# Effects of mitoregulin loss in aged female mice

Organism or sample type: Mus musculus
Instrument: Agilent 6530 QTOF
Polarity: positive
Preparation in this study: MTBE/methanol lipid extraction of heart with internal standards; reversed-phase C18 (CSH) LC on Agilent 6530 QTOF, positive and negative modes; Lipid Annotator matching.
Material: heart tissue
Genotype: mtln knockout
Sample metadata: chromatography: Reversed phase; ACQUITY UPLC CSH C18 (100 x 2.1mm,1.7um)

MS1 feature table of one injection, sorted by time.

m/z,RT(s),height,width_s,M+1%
754.542,415,1.1e4,4,45
195.122,415,7.9e3,8,-
609.327,415,7.0e3,4,51
239.148,415,6.4e3,9,-
224.127,415,5.4e3,7,-
787.066,415,5.0e3,5,63
300.201,415,3.5e3,7,-
151.095,415,2.9e3,6,-
283.175,415,2.8e3,7,-
316.320,415,2.4e3,6,-
885.617,415,2.1e3,4,-
415.211,415,2.0e3,6,-
338.341,415,1.9e3,5,-
256.176,415,1.9e3,5,-
735.550,415,1.4e4,6,-
1619.108,415,6.1e3,3,57
796.581,415,4.7e3,10,50
368.388,415,4.7e3,4,-
819.599,415,3.7e3,5,-
1594.093,415,3.0e3,4,62
781.560,415,2.7e3,11,-
736.542,415,2.7e3,4,-
1610.117,415,2.2e3,6,92
909.563,415,2.1e3,4,-
1693.125,415,1.7e3,4,-
1596.102,416,2.2e4,6,109
569.333,416,1.1e4,6,52
1600.073,416,1.1e4,4,94
908.613,416,1.9e3,4,-
1514.115,417,1.6e4,7,96
627.535,417,1.4e4,6,44
787.536,417,1.1e4,7,-
1569.095,417,7.9e3,7,-
1496.070,417,7.1e3,6,91
794.062,417,2.3e3,6,-
1587.113,417,2.1e3,6,-
1651.078,418,1.7e4,6,98
851.627,418,7.3e3,9,55
624.417,418,1.8e3,4,-
766.874,418,1.1e4,6,-
785.131,418,9.9e3,6,-
865.643,418,6.1e3,8,84
1670.130,418,5.5e3,9,50
560.904,418,3.1e3,6,71
1120.799,418,2.3e3,7,76
884.661,418,2.2e3,7,-
623.505,418,2.1e3,6,-
1551.051,419,7.0e3,6,-
101.257,419,2.3e3,3,-
869.672,419,1.9e3,8,-
840.576,420,1.3e4,7,48
883.689,420,2.9e3,8,-
1587.096,420,2.1e3,11,-
930.607,420,5.4e3,6,55
800.576,420,1.8e3,7,-
659.494,421,4.1e3,6,76
1486.032,421,1.6e3,4,-
906.485,422,7.8e3,4,60
742.574,422,7.1e3,9,45
1595.113,422,4.2e3,6,-
818.579,422,3.4e3,6,75
1512.059,422,2.3e3,6,-
1677.096,422,2.3e3,4,108
741.547,422,1.7e3,5,-
722.512,423,2.0e4,6,49
748.528,423,1.9e4,7,-
736.580,423,3.4e3,6,-
1577.078,423,3.4e3,6,-
810.945,423,1.2e4,4,-
1513.055,423,6.7e3,6,-
1620.136,423,3.7e3,6,67
754.572,423,3.6e3,8,57
596.489,423,2.8e3,5,-
1629.152,423,2.6e3,5,55
1538.080,423,2.2e3,4,-
1602.123,424,9.4e3,4,-
877.643,424,5.6e3,6,56
1603.094,424,5.1e3,6,59
891.664,424,4.5e3,8,68
1643.170,424,2.5e3,17,52
1522.087,425,2.0e4,7,90
880.591,425,1.6e4,6,52
774.544,425,1.2e4,7,-
1622.129,425,5.2e3,14,89
910.581,425,4.2e3,6,59
1559.108,425,3.9e3,9,-
863.568,425,4.5e3,6,59
700.571,425,3.3e3,6,-
751.554,426,9.7e3,4,35
1624.148,426,7.6e3,10,87
1507.094,427,2.5e4,5,90
760.920,428,2.6e4,7,-
771.527,428,3.0e3,6,-
761.211,428,2.8e3,9,-
829.540,428,1.8e3,6,-
589.925,428,1.7e3,6,-
1538.107,429,3.2e3,6,-
770.063,429,2.8e3,6,-
845.669,429,2.5e3,9,-
1563.091,429,1.7e3,9,-
